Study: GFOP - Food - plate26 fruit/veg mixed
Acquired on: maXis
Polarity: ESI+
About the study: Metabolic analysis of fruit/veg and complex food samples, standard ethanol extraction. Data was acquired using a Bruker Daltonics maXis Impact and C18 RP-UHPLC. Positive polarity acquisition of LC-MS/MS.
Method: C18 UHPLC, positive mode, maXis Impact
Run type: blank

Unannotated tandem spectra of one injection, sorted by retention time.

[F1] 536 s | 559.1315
"Peak m/z","Intensity"
"223.0606","59"
"225.0615","45"
"227.0455","40"
"300.0566","42"
"355.0647","41"
"357.0664","43"
"358.0603","58"
"559.1304","1000"

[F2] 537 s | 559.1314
"Peak m/z","Intensity"
"223.0648","75"
"225.0468","47"
"225.0573","56"
"227.0363","32"
"299.0657","33"
"301.0596","47"
"355.0732","43"
"356.0700","29"
"357.0657","66"
"559.1307","1000"

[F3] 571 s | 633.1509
"Peak m/z","Intensity"
"223.0628","76"
"224.0634","47"
"225.0584","51"
"299.0627","62"
"301.0609","64"
"355.0707","84"
"356.0700","78"
"357.0669","193"
"358.0694","47"
"633.1498","1000"

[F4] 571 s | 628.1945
"Peak m/z","Intensity"
"223.0625","490"
"225.0429","229"
"281.0509","166"
"285.0087","312"
"299.0609","389"
"355.0692","1000"
"356.0697","354"
"357.0678","187"
"359.0288","158"
"371.1000","229"

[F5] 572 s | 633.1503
"Peak m/z","Intensity"
"223.0634","64"
"225.0628","59"
"285.0109","60"
"299.0609","53"
"301.0583","43"
"355.0666","54"
"356.0702","52"
"357.0699","192"
"361.0242","52"
"633.1494","1000"

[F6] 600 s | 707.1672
"Peak m/z","Intensity"
"203.0533","44"
"223.0625","54"
"355.0718","57"
"356.0712","43"
"357.0689","71"
"707.1669","1000"

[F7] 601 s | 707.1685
"Peak m/z","Intensity"
"223.0633","26"
"299.0625","30"
"301.0594","23"
"355.0671","51"
"356.0691","48"
"357.0669","69"
"358.0631","20"
"359.0233","24"
"361.0273","25"
"707.1674","1000"

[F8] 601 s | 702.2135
"Peak m/z","Intensity"
"223.0634","542"
"281.0500","298"
"285.0094","304"
"299.0607","396"
"355.0689","1000"
"356.0691","425"
"357.0659","204"
"359.0291","407"
"371.1004","255"
"429.0879","277"

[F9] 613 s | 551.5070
"Peak m/z","Intensity"
"282.2816","1000"
"295.2834","281"
"296.2586","494"
"298.3452","295"
"299.3041","347"
"313.2879","253"
"535.5234","211"
"551.5136","328"

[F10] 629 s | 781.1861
"Peak m/z","Intensity"
"184.0716","43"
"299.0599","57"
"355.0705","57"
"356.0699","82"
"357.0662","81"
"359.0323","45"
"360.0293","36"
"361.0208","39"
"373.1019","39"
"781.1885","1000"

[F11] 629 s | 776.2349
"Peak m/z","Intensity"
"223.0637","331"
"281.0511","221"
"299.0613","344"
"341.0170","205"
"355.0692","1000"
"356.0721","357"
"357.0651","198"
"359.0295","272"
"371.1020","288"
"429.0880","230"

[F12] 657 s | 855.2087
"Peak m/z","Intensity"
"223.0653","106"
"299.0583","133"
"355.0726","223"
"356.0700","258"
"357.0672","192"
"359.0256","116"
"360.0289","86"
"361.0234","84"
"373.0984","102"
"855.2043","1000"

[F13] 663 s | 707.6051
"Peak m/z","Intensity"
"203.0528","18"
"705.5297","15"
"707.6042","1000"

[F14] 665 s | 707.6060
"Peak m/z","Intensity"
"705.4890","6"
"705.5891","20"
"707.6069","1000"

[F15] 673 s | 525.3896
"Peak m/z","Intensity"
"123.0395","41"
"190.9006","35"
"270.3140","46"
"522.5971","1000"
"523.4272","67"
"523.6016","618"
"525.3928","218"

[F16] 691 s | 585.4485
"Peak m/z","Intensity"
"529.3831","80"
"582.2912","45"
"585.4463","1000"

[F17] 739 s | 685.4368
"Peak m/z","Intensity"
"216.0008","45"
"237.9800","38"
"685.4349","1000"

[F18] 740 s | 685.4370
"Peak m/z","Intensity"
"683.4191","40"
"685.4338","1000"
